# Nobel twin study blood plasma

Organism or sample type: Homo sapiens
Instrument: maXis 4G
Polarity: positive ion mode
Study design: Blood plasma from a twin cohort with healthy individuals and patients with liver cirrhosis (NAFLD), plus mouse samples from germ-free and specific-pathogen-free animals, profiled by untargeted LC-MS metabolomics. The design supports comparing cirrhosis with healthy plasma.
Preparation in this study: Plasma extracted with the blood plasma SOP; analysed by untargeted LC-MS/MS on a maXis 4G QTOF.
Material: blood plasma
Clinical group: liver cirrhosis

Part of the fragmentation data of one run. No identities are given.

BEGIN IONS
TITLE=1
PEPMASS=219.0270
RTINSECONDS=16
82.945 100
162.051 89
219.029 67
85.028 51
90.977 50
144.103 38
160.035 26
80.948 20
158.965 20
177.063 14
159.062 13
98.918 12
202.072 12
203.059 11
151.068 9
104.108 9
83.020 9
87.041 8
180.832 8
87.029 8
155.039 8
129.014 7
201.054 7
161.044 7
83.071 6
150.973 6
162.015 6
144.171 4
END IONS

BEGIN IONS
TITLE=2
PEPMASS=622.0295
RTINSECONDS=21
622.031 100
540.007 12
477.997 4
243.940 4
289.949 4
229.921 3
475.992 3
558.018 3
247.938 3
212.917 3
269.931 2
290.930 2
210.924 2
274.933 2
329.954 2
246.920 2
331.962 2
372.947 2
413.974 2
182.972 2
393.961 2
249.940 1
245.944 1
227.961 1
285.956 1
309.951 1
228.905 1
287.950 1
455.993 1
80.948 1
391.969 1
244.925 1
249.908 1
227.925 1
164.921 1
208.966 1
END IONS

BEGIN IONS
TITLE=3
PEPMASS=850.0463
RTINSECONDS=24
808.001 100
850.046 27
809.004 20
563.967 5
675.970 4
203.055 4
319.937 4
227.926 4
246.918 4
299.927 4
175.989 3
155.981 3
245.942 3
254.971 3
225.930 3
248.922 3
338.922 3
167.940 3
232.923 3
258.819 3
191.859 2
655.991 2
320.925 2
695.988 2
177.026 2
267.999 2
561.962 2
469.872 2
153.004 2
332.098 2
452.905 2
520.833 2
259.932 2
582.708 2
223.971 2
237.974 2
END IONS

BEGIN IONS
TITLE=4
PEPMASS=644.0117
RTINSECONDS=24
644.013 100
176.073 7
203.054 7
475.012 5
250.955 5
388.046 5
194.958 5
332.974 4
136.946 4
316.167 4
364.909 4
402.888 4
404.000 4
213.003 3
403.010 3
181.012 3
454.065 3
280.965 3
610.768 3
147.117 3
357.030 3
191.906 3
448.012 3
591.930 3
234.979 3
489.933 3
318.933 3
362.942 3
405.158 3
350.901 3
476.820 3
484.043 3
414.872 2
551.875 2
354.035 2
421.980 2
END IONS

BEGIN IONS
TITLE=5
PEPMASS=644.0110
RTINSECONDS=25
644.010 100
176.068 11
203.051 8
557.947 7
240.910 6
149.028 5
257.975 5
414.726 5
482.797 4
575.709 4
456.083 4
368.935 4
208.156 4
306.962 4
226.053 4
411.016 4
465.991 4
150.019 4
294.965 4
80.946 3
346.880 3
362.996 3
445.979 3
352.806 3
457.873 2
607.055 2
357.070 2
475.827 2
576.129 2
234.977 2
468.811 2
154.087 2
298.828 2
473.952 2
445.040 2
272.747 2
END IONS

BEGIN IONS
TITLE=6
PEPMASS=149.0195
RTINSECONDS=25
149.018 100
104.052 34
133.032 21
84.046 18
104.076 9
107.001 8
79.053 8
85.078 8
102.057 7
115.953 6
116.971 6
131.018 6
130.045 5
80.946 3
END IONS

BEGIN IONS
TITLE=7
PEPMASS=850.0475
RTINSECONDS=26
807.999 100
809.006 18
850.043 18
675.986 9
319.934 7
248.916 6
635.964 4
245.935 4
227.922 4
185.948 3
317.936 3
810.012 3
299.932 3
175.988 3
203.058 3
241.948 3
280.964 3
655.980 3
523.970 3
157.051 2
182.969 2
208.100 2
164.951 2
219.029 2
451.964 2
522.881 2
616.785 2
256.962 2
219.996 2
527.916 2
758.000 2
237.944 2
END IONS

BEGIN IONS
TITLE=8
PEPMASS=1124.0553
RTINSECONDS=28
943.994 100
203.054 75
204.062 19
945.008 19
200.059 16
201.073 14
176.063 14
199.077 13
758.866 8
567.826 8
814.076 7
201.100 7
200.126 6
205.070 6
207.011 6
386.050 6
610.979 6
723.444 6
949.286 6
209.085 6
268.004 6
462.109 6
733.322 6
851.640 6
921.991 6
205.964 6
477.813 6
762.897 6
1115.260 5
656.858 5
944.846 5
775.884 5
769.892 5
847.939 5
946.009 5
1097.925 5
END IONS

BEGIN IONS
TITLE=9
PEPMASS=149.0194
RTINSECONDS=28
149.020 100
133.031 35
104.053 33
131.930 25
102.058 22
131.090 21
93.020 14
132.005 14
86.991 13
114.025 11
131.056 9
76.978 8
END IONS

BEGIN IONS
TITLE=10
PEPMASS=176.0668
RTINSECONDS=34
176.067 100
142.042 22
159.077 22
153.001 20
84.959 17
116.068 17
159.113 16
114.985 14
89.036 14
148.974 13
92.900 13
130.049 12
84.046 12
148.993 12
135.004 11
129.021 10
134.982 9
147.004 8
133.933 8
108.024 5
END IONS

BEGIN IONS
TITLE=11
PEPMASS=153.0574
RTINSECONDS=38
153.060 100
106.992 20
116.979 20
93.038 16
147.001 11
135.119 9
93.055 9
125.060 9
127.110 9
125.000 9
97.063 9
128.987 8
109.103 8
78.997 7
92.945 6
134.974 6
133.926 6
134.988 6
END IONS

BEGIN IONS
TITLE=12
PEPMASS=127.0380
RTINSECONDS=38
127.038 100
84.960 75
97.025 11
102.951 11
82.063 9
107.948 7
86.059 6
109.029 6
107.056 4
END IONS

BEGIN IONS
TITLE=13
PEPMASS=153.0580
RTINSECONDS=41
125.068 100
123.037 63
136.038 52
106.989 45
117.013 38
124.077 36
134.979 33
79.000 25
END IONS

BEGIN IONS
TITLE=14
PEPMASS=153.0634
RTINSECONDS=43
153.061 100
93.070 14
136.039 13
117.093 11
135.946 10
107.999 10
144.893 10
110.974 9
126.064 9
117.935 8
134.945 7
97.065 6
111.045 5
END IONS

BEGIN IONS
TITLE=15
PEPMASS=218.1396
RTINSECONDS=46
218.141 100
85.028 29
145.065 23
159.069 21
202.086 19
84.962 14
176.987 14
195.047 10
134.990 10
123.021 9
176.037 9
203.870 9
148.978 8
116.956 8
200.948 8
141.056 8
86.032 8
178.997 8
193.013 8
124.994 7
181.138 7
152.989 7
175.033 7
199.025 7
90.973 7
132.105 7
146.063 6
116.977 6
213.063 5
192.982 5
132.939 4
140.929 3
END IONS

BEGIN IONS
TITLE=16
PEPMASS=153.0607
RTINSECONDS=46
125.061 100
136.042 95
93.035 69
134.942 55
94.064 43
129.030 43
134.987 42
125.003 39
97.006 29
109.100 27
113.964 27
130.977 27
106.994 26
END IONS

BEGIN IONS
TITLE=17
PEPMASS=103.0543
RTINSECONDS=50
103.056 100
84.960 18
END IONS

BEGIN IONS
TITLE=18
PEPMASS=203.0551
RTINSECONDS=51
145.067 100
203.057 84
159.967 56
179.000 41
136.951 35
142.965 35
144.993 34
145.016 27
84.963 26
141.962 23
153.038 23
177.977 23
176.014 18
143.015 18
146.072 17
161.943 17
184.916 17
162.007 15
187.018 14
132.956 13
156.061 13
113.021 13
163.941 12
178.948 12
172.989 11
197.012 11
167.105 10
178.967 10
165.817 7
167.133 6
END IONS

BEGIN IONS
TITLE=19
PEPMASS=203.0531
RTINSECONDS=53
84.961 100
159.970 52
118.944 47
161.011 36
141.956 27
113.964 24
97.967 23
136.956 23
203.051 22
162.010 19
164.029 19
197.042 18
143.958 18
166.953 16
142.937 16
160.979 15
119.940 15
131.973 15
193.988 15
112.958 14
120.944 14
145.964 13
145.056 11
177.983 11
163.034 10
158.001 9
135.946 8
192.985 7
144.001 5
146.067 5
154.960 5
END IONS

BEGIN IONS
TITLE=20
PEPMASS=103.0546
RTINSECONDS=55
103.055 100
84.082 18
84.960 14
97.027 13
END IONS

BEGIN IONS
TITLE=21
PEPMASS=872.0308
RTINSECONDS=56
872.033 100
210.047 17
120.008 15
421.230 15
494.869 13
644.018 13
743.433 12
316.807 11
326.857 11
643.940 11
388.027 10
778.960 10
268.935 9
829.941 9
657.885 9
589.124 7
630.870 7
684.845 7
742.920 6
684.075 5
END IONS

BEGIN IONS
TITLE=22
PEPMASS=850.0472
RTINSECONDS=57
807.997 100
850.045 19
808.999 12
675.984 7
299.925 6
563.956 6
319.931 6
236.962 5
543.955 5
810.004 4
359.951 4
247.932 4
320.918 3
248.019 3
391.938 3
627.987 3
227.925 3
422.917 3
389.940 3
391.915 3
810.986 3
673.617 3
295.932 3
412.955 2
644.007 2
327.994 2
410.981 2
583.967 2
226.915 2
234.968 2
258.955 2
318.917 2
410.825 2
513.772 2
695.990 2
232.921 2
END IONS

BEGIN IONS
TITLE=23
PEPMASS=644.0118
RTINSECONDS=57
644.007 100
408.329 18
340.802 15
493.975 14
346.919 14
524.906 12
411.942 12
539.442 12
238.794 10
292.081 10
457.118 10
560.305 10
209.037 9
301.061 8
272.929 8
421.456 7
280.891 7
301.279 6
417.823 6
547.034 5
END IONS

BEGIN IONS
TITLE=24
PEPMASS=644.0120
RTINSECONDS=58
644.016 100
149.100 19
350.994 18
426.996 13
592.889 12
271.974 11
353.014 11
555.489 10
527.758 10
407.018 9
385.171 9
642.011 7
492.833 6
END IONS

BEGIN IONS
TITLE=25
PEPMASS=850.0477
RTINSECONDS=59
808.003 100
809.004 22
850.055 17
248.913 6
299.925 6
173.995 4
212.915 4
175.988 3
695.985 3
271.938 3
563.967 3
675.995 3
328.971 3
236.958 2
543.961 2
245.931 2
319.932 2
411.955 2
END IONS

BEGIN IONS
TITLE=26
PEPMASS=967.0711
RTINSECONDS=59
922.017 100
468.799 21
341.942 16
789.987 14
704.803 12
236.960 12
339.938 12
565.971 12
692.940 11
232.919 11
324.970 11
923.003 11
149.019 10
595.732 10
258.987 10
484.027 10
515.947 10
343.167 10
698.861 9
677.969 9
921.380 9
229.927 8
291.939 8
411.941 8
467.020 8
396.759 8
724.694 7
284.991 7
470.961 7
235.122 7
250.912 7
321.936 7
810.008 7
452.949 6
454.968 6
518.820 6
END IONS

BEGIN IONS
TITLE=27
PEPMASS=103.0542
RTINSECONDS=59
103.055 100
84.958 12
84.080 7
88.027 4
END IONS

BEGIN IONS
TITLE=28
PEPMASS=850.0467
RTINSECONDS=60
808.001 100
809.004 22
850.047 22
248.917 5
675.991 4
245.938 4
635.974 3
299.937 3
359.947 3
319.936 3
563.967 3
244.926 2
449.961 2
566.954 2
228.910 2
END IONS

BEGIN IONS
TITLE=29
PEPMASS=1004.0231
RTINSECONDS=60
943.998 100
944.995 17
230.914 5
787.723 5
945.968 5
838.430 4
83.062 4
298.951 4
428.811 4
943.683 4
844.548 4
86.094 4
417.930 4
492.981 4
576.991 4
465.020 3
943.885 3
320.922 3
412.933 3
444.012 3
946.798 3
520.910 3
601.663 3
308.779 3
454.959 3
789.987 3
946.999 3
718.620 3
479.076 2
531.073 2
522.672 2
488.020 2
567.138 2
698.861 2
895.104 2
942.424 2
END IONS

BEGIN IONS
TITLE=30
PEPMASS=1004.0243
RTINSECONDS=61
943.990 100
944.987 21
946.039 6
943.914 5
157.048 3
852.038 3
945.987 3
83.021 3
922.009 3
827.533 3
815.482 3
770.008 3
234.934 3
220.884 2
229.923 2
717.953 2
835.773 2
877.784 2
902.683 2
268.195 2
763.776 2
545.920 2
674.558 2
985.515 2
86.097 2
947.000 2
END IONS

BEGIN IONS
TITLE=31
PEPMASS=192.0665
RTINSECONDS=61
84.960 100
163.029 99
192.068 55
146.059 46
138.996 29
181.041 26
102.971 22
165.035 22
135.099 21
169.034 19
144.965 19
108.991 18
147.074 17
173.100 16
172.957 15
175.011 15
175.110 15
181.012 15
101.941 15
174.037 15
182.981 15
101.977 14
158.923 12
116.069 12
145.019 12
162.078 11
166.991 11
131.929 10
186.997 10
88.958 5
END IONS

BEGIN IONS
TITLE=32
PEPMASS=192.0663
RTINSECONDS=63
84.961 100
145.017 56
192.070 53
181.034 33
146.997 29
163.026 25
174.059 18
132.047 18
182.047 18
119.086 17
150.014 14
116.978 14
176.899 14
88.991 13
100.930 13
102.973 13
145.991 13
146.063 13
89.042 12
75.027 12
152.199 12
99.010 12
150.091 11
144.940 10
164.074 9
147.053 8
108.913 7
116.946 7
150.055 7
181.110 4
END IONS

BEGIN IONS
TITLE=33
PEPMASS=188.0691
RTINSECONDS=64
188.068 100
84.959 45
161.015 17
146.956 14
102.971 11
128.989 11
82.947 10
130.960 10
145.065 10
90.947 9
95.084 9
155.069 9
155.112 8
103.076 8
127.036 7
144.921 7
145.947 6
146.007 5
116.953 4
END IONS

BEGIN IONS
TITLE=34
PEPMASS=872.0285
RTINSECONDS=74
568.788 100
82.945 94
591.611 94
473.124 80
718.724 75
829.981 75
715.986 69
398.123 65
504.798 63
660.757 59
465.117 57
670.890 57
133.983 55
376.013 53
596.069 53
622.917 53
804.086 51
265.241 49
615.037 49
366.971 45
721.006 41
514.939 37
778.817 29
END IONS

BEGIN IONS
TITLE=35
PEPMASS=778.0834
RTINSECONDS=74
693.994 100
736.041 55
737.050 30
246.924 27
563.984 23
102.985 22
778.082 20
745.876 18
210.964 17
380.948 16
399.860 15
694.984 15
315.897 13
571.879 13
234.118 12
438.859 12
507.852 12
570.803 12
261.953 11
316.993 11
465.338 11
157.085 11
554.737 11
251.047 10
689.979 10
642.252 10
735.988 9
622.850 9
649.584 9
498.946 8
581.982 8
584.003 8
736.995 8
666.937 8
248.987 7
423.881 7
END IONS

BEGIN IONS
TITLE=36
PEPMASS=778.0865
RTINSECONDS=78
693.988 100
736.036 48
695.002 29
737.065 25
550.797 22
285.951 20
543.978 20
778.095 18
274.989 16
510.859 16
297.935 15
410.904 15
507.960 15
155.982 14
277.898 13
666.916 13
693.919 13
695.754 13
328.760 13
388.779 13
599.151 13
275.929 12
429.903 12
181.988 11
386.992 11
737.019 10
429.960 10
561.968 10
321.102 9
645.026 5
END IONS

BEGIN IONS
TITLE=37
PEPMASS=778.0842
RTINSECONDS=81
693.999 100
736.040 23
304.039 20
778.078 18
221.012 18
317.939 15
632.880 13
675.976 12
561.987 11
598.930 11
196.101 10
341.014 10
369.876 10
539.060 10
554.691 9
737.019 9
318.939 8
348.887 8
518.796 8
571.063 8
582.921 8
669.892 8
694.106 7
424.973 7
696.001 7
386.171 5
END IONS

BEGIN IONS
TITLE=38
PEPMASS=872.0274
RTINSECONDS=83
872.027 100
829.915 21
542.779 19
842.409 19
738.625 17
473.929 16
163.059 16
829.957 16
678.893 15
194.857 12
744.347 12
829.999 12
496.815 11
687.770 10
668.271 9
670.387 9
779.948 9
790.977 8
373.194 7
373.439 6
538.880 5
END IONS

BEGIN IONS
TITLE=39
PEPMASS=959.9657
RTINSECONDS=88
958.010 100
959.966 47
355.069 44
429.084 22
576.720 17
678.362 16
677.983 15
950.961 15
191.903 14
730.875 14
169.081 13
730.490 13
238.940 13
371.959 13
420.998 13
497.867 13
825.955 12
356.078 11
576.898 11
779.962 11
958.099 11
370.964 10
710.821 10
760.373 10
784.494 10
956.885 10
227.928 10
834.422 10
229.921 9
679.244 9
713.960 9
408.816 9
550.961 9
955.971 9
717.246 9
790.979 9
END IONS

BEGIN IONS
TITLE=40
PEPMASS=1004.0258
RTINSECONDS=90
943.995 100
945.001 22
821.861 12
839.244 10
336.900 10
407.068 10
486.445 10
537.899 10
718.356 9
544.010 9
652.973 8
463.044 8
815.376 8
715.612 8
468.773 8
833.926 8
339.937 7
480.908 7
886.064 7
944.907 7
83.023 7
704.535 7
852.867 7
251.028 7
301.122 7
695.930 7
865.749 7
472.782 7
523.950 7
529.889 7
651.818 6
834.094 6
922.041 6
429.955 6
553.037 6
661.112 6
END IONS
